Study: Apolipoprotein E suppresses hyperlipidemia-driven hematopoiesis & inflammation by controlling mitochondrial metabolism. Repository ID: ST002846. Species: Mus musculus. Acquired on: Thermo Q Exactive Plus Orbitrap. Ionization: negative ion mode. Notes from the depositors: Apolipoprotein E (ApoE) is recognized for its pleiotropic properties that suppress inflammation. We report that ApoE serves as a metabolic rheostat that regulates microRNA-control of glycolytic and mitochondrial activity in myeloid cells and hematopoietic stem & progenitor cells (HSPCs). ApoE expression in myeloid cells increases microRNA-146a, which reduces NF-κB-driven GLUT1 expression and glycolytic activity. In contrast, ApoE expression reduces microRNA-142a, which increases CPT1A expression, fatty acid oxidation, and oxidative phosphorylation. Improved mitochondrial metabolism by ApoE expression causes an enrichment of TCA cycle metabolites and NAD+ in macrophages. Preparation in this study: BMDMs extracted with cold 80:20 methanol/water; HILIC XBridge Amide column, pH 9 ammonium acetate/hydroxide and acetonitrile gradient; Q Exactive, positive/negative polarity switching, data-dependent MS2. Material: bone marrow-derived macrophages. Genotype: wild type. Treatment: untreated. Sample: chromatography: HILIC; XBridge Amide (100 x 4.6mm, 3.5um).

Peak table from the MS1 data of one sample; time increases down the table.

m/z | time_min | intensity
272.0545 | 8.53 | 8.7e4
258.0834 | 8.53 | 7.1e4
192.0020 | 8.53 | 6.9e4
116.0785 | 8.53 | 6.7e4
260.0237 | 8.53 | 6.4e4
75.0068 | 8.53 | 6.2e4
77.0142 | 8.53 | 6.1e4
239.1292 | 8.53 | 5.0e4
328.0630 | 8.53 | 4.7e4
215.1652 | 8.53 | 4.5e4
229.1084 | 8.56 | 3.5e5
92.0257 | 8.56 | 2.2e5
160.9078 | 8.56 | 1.7e5
181.0145 | 8.56 | 1.7e5
217.0719 | 8.56 | 1.5e5
106.0411 | 8.56 | 1.1e5
176.0276 | 8.56 | 7.3e4
268.9017 | 8.56 | 6.7e4
217.0833 | 8.56 | 6.0e4
251.9814 | 8.56 | 5.9e4
304.0266 | 8.56 | 5.5e4
287.9120 | 8.56 | 5.3e4
191.1079 | 8.56 | 4.9e4
87.0454 | 8.56 | 4.8e4
214.0491 | 8.59 | 4.9e5
234.9760 | 8.59 | 1.7e5
116.2018 | 8.59 | 1.7e5
245.1395 | 8.59 | 1.5e5
116.0774 | 8.59 | 1.4e5
115.9410 | 8.59 | 1.3e5
166.0293 | 8.59 | 1.1e5
179.9976 | 8.59 | 1.1e5
140.9546 | 8.59 | 7.3e4
273.1711 | 8.59 | 6.7e4
141.0620 | 8.59 | 6.3e4
154.9476 | 8.59 | 6.3e4
173.9578 | 8.59 | 5.2e4
186.1138 | 8.59 | 5.1e4
315.0676 | 8.59 | 4.5e4
136.0405 | 8.59 | 4.4e4
